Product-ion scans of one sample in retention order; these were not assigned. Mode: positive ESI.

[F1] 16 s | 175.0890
70.014; I=100
98.931; I=94
116.946; I=69
134.959; I=64
152.973; I=40
116.030; I=34
130.060; I=26
71.901; I=14
136.994; I=13
175.090; I=9
117.034; I=8
170.994; I=7
71.016; I=5
118.980; I=5
158.057; I=4
60.002; I=4
132.922; I=4
150.935; I=3
72.030; I=3
98.014; I=3
73.014; I=3
117.946; I=2
153.977; I=2
146.961; I=2
138.990; I=2
112.046; I=2

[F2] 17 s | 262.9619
136.993; I=100
118.979; I=83
179.011; I=47
100.965; I=23
160.998; I=20
116.946; I=14
98.932; I=13
138.992; I=13
137.995; I=12
120.978; I=12
119.981; I=10
152.975; I=10
261.010; I=9
134.960; I=8
142.985; I=8
110.030; I=7
181.008; I=7
197.006; I=7
101.966; I=6
218.996; I=6
104.950; I=6
177.034; I=5
180.014; I=5
102.925; I=4
176.054; I=4
159.017; I=4
176.981; I=4
102.964; I=4
162.001; I=4
135.965; I=4
120.938; I=3
163.966; I=3
162.996; I=3
181.980; I=3
179.047; I=3
99.936; I=3

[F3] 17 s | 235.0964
98.931; I=100
110.030; I=85
116.946; I=77
134.960; I=62
152.973; I=47
235.097; I=44
194.973; I=22
150.935; I=12
212.985; I=10
162.070; I=10
154.041; I=8
217.085; I=8
207.098; I=7
82.005; I=7
176.960; I=7
70.014; I=5
111.033; I=4
83.012; I=4
136.994; I=4
181.981; I=3
148.937; I=3
121.001; I=3
166.950; I=3
118.979; I=3
166.029; I=3
163.967; I=3
93.001; I=3
138.032; I=3
137.034; I=2
132.921; I=2
210.945; I=2
197.006; I=2
168.948; I=2
149.040; I=2
80.996; I=2
123.017; I=2

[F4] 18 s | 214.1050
155.048; I=100
127.049; I=59
98.016; I=27
84.993; I=17
150.935; I=10
112.994; I=9
136.026; I=7
156.051; I=7
214.105; I=7
132.921; I=6
70.014; I=5
128.052; I=3
118.979; I=3
98.932; I=3
168.947; I=3
99.020; I=3
137.010; I=2
109.036; I=2
136.995; I=2

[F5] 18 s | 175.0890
98.931; I=100
116.946; I=80
70.014; I=60
134.960; I=56
152.974; I=44
116.031; I=22
94.964; I=11
71.901; I=8
103.972; I=7
130.060; I=7
115.965; I=7
124.973; I=6
136.994; I=5
85.957; I=4
72.029; I=3
71.017; I=3
170.994; I=3
150.934; I=3
132.920; I=2
118.980; I=2

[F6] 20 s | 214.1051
136.025; I=100
155.049; I=51
127.049; I=28
98.016; I=15
84.992; I=12
137.010; I=11
150.935; I=10
118.995; I=6
112.994; I=5
214.105; I=5
132.922; I=4
156.051; I=4
70.014; I=4
168.948; I=2

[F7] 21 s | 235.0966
110.030; I=100
235.097; I=58
98.931; I=14
162.071; I=14
116.946; I=11
134.960; I=10
207.099; I=9
152.974; I=8
217.084; I=7
82.005; I=7
150.935; I=7
154.040; I=7
166.030; I=5
70.014; I=5
92.999; I=5
111.032; I=5
121.000; I=5
83.013; I=4
80.997; I=3
132.921; I=3
194.973; I=3
138.031; I=3
123.016; I=2
149.037; I=2
137.037; I=2

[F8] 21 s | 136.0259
118.996; I=100
136.025; I=58
91.979; I=18
119.998; I=9
109.009; I=6
93.995; I=6
109.993; I=3

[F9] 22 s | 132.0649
86.049; I=100
118.996; I=44
69.019; I=21
87.052; I=10
92.999; I=6
91.981; I=5
110.031; I=5
73.014; I=5
98.930; I=5
90.902; I=4
82.006; I=4

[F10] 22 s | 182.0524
91.008; I=100
136.039; I=75
119.009; I=66
123.005; I=50
95.004; I=45
107.007; I=17
92.012; I=10
137.042; I=8
118.024; I=8
147.009; I=7
136.993; I=6
109.023; I=6
120.013; I=6
124.009; I=4
103.011; I=4
96.007; I=4
105.002; I=3
118.979; I=3
165.024; I=3
108.010; I=3
117.018; I=2

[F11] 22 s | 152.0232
134.993; I=100
109.993; I=71
152.024; I=47
128.007; I=16
134.010; I=15
79.976; I=8
135.997; I=8
106.993; I=7
109.008; I=7
92.963; I=5
81.991; I=4
110.996; I=3
129.011; I=2
133.015; I=2

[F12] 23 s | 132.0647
86.049; I=100
118.997; I=10
69.018; I=8
110.029; I=6
87.055; I=4

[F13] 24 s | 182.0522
91.008; I=100
119.009; I=71
136.040; I=69
123.005; I=52
95.004; I=39
107.007; I=19
118.026; I=9
136.993; I=9
147.010; I=8
137.042; I=8
86.013; I=7
118.980; I=7
92.013; I=6
120.013; I=5
124.008; I=5
103.011; I=5
67.998; I=4
109.023; I=4
105.002; I=4
168.962; I=3
96.007; I=3
114.014; I=2
117.018; I=2
64.986; I=2
165.025; I=2
76.989; I=2
98.932; I=2
100.964; I=2
121.030; I=2

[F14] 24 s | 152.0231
134.994; I=100
109.994; I=52
152.023; I=30
128.009; I=18
81.993; I=8
134.012; I=8
109.009; I=6
106.993; I=5
135.997; I=5
110.992; I=4
150.040; I=3
91.978; I=3
80.960; I=3
133.014; I=3

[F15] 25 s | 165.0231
149.012; I=100
124.012; I=89
86.013; I=19
91.008; I=18
93.993; I=15
95.004; I=14
119.010; I=13
80.997; I=12
137.008; I=11
125.032; I=11
106.981; I=9
118.994; I=9
103.972; I=8
138.987; I=8
96.011; I=8
146.035; I=7
123.006; I=7
148.027; I=7
118.980; I=7
136.015; I=6
105.001; I=6
150.016; I=6
123.029; I=6
76.991; I=5
99.959; I=5
110.029; I=5
103.010; I=5
125.015; I=5
142.023; I=4
105.998; I=4
146.996; I=4
148.002; I=4

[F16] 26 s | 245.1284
132.029; I=100
86.013; I=32
86.049; I=30
112.993; I=7
133.032; I=7
112.009; I=6
200.989; I=5
67.998; I=3
114.014; I=3
84.033; I=3
98.932; I=3
156.994; I=2
185.969; I=2
141.030; I=2
70.013; I=2
95.964; I=2
136.995; I=2
185.064; I=2

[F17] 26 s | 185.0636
86.013; I=100
185.064; I=65
114.014; I=43
70.013; I=41
118.980; I=29
136.994; I=29
139.049; I=20
157.065; I=16
138.983; I=16
67.998; I=15
100.964; I=14
125.032; I=14
154.041; I=14
94.019; I=11
111.050; I=10
137.038; I=10
155.047; I=9
120.976; I=9
140.035; I=9
156.996; I=8
96.002; I=8
153.034; I=7
83.997; I=6
71.994; I=6
112.044; I=6
95.017; I=6
137.993; I=6
82.018; I=5
134.883; I=5
98.931; I=5
121.039; I=5
110.028; I=5
152.974; I=5
111.012; I=5
170.037; I=5
162.985; I=5

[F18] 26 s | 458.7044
286.123; I=100
189.059; I=75
171.046; I=68
386.674; I=54
86.013; I=36
245.128; I=31
143.046; I=28
456.203; I=28
155.048; I=27
387.175; I=25
235.097; I=22
132.029; I=20
287.126; I=16
300.103; I=13
127.049; I=13
402.199; I=13
268.117; I=13
145.027; I=10
343.147; I=10
173.062; I=10
129.064; I=10
387.676; I=9
197.076; I=7
272.105; I=6
70.015; I=6
276.055; I=6
258.089; I=5
190.062; I=5
226.131; I=5
172.048; I=5
99.011; I=5
159.044; I=5
246.133; I=5
115.046; I=5
236.098; I=4
457.204; I=4

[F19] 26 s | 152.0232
134.994; I=100
109.994; I=54
152.023; I=49
128.008; I=19
134.010; I=8
135.996; I=6
106.993; I=6
110.990; I=4
79.976; I=4
92.964; I=4
109.009; I=3
133.013; I=3
125.034; I=2

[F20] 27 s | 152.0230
134.994; I=100
109.994; I=62
152.024; I=46
128.007; I=13
135.997; I=8
134.010; I=8
106.993; I=6
79.976; I=6
92.964; I=5
109.009; I=3
110.997; I=3
81.993; I=3

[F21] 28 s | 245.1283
132.028; I=100
86.013; I=29
86.049; I=26
133.031; I=5
114.014; I=4
185.966; I=3
200.990; I=3
67.998; I=3

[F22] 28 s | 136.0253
118.996; I=100
136.025; I=55
91.979; I=22
109.993; I=16
93.995; I=7
119.998; I=7
109.009; I=7
81.992; I=3
103.971; I=3
94.965; I=2
80.997; I=2
66.977; I=2

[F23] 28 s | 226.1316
125.032; I=100
209.103; I=97
154.040; I=63
181.104; I=19
84.033; I=13
70.014; I=12
210.106; I=10
153.033; I=8
226.132; I=7
126.037; I=7
112.034; I=5
155.044; I=5
136.075; I=4
98.016; I=3
182.107; I=2

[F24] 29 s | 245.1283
132.028; I=100
86.013; I=30
86.049; I=28
133.032; I=6
67.998; I=3
114.013; I=2

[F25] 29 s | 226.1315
209.103; I=100
125.032; I=97
154.040; I=67
181.104; I=20
84.033; I=12
210.107; I=11
70.014; I=11
153.032; I=10
226.131; I=8
112.035; I=8
126.037; I=6
98.016; I=5
155.044; I=5
136.076; I=4
182.107; I=3

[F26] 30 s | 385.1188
136.025; I=100
133.990; I=65
87.975; I=18
137.028; I=7
134.993; I=4
135.986; I=3

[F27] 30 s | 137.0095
118.996; I=100
137.010; I=38
109.992; I=21
91.978; I=19
93.995; I=10
119.995; I=8
109.009; I=7
81.992; I=5
82.005; I=4
66.976; I=2
78.973; I=2
110.996; I=2

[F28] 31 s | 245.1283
132.028; I=100
86.013; I=29
86.050; I=25
133.031; I=5
67.997; I=5
114.015; I=3

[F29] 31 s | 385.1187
136.025; I=100
133.990; I=62
87.975; I=18
137.027; I=6
134.993; I=3
135.986; I=3

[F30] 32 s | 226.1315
209.103; I=100
125.032; I=89
154.041; I=60
181.105; I=15
84.034; I=12
70.014; I=10
210.107; I=9
153.032; I=8
126.036; I=7
226.131; I=7
112.034; I=5
98.015; I=4
136.076; I=4
155.043; I=3
211.118; I=3
127.048; I=2
138.091; I=2

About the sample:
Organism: Xenorhabdus hominickii
MS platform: impact HD
Preparation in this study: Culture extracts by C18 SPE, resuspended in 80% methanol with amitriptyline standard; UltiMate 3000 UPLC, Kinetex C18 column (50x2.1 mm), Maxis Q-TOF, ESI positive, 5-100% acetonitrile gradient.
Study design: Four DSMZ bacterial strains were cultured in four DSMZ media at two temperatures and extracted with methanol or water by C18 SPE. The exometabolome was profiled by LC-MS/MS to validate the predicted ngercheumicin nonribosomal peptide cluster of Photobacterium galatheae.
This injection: setting: growth temperature 30 C; strain: DSM 17903; extract: methanol; medium: DSMZ medium 514
Dataset: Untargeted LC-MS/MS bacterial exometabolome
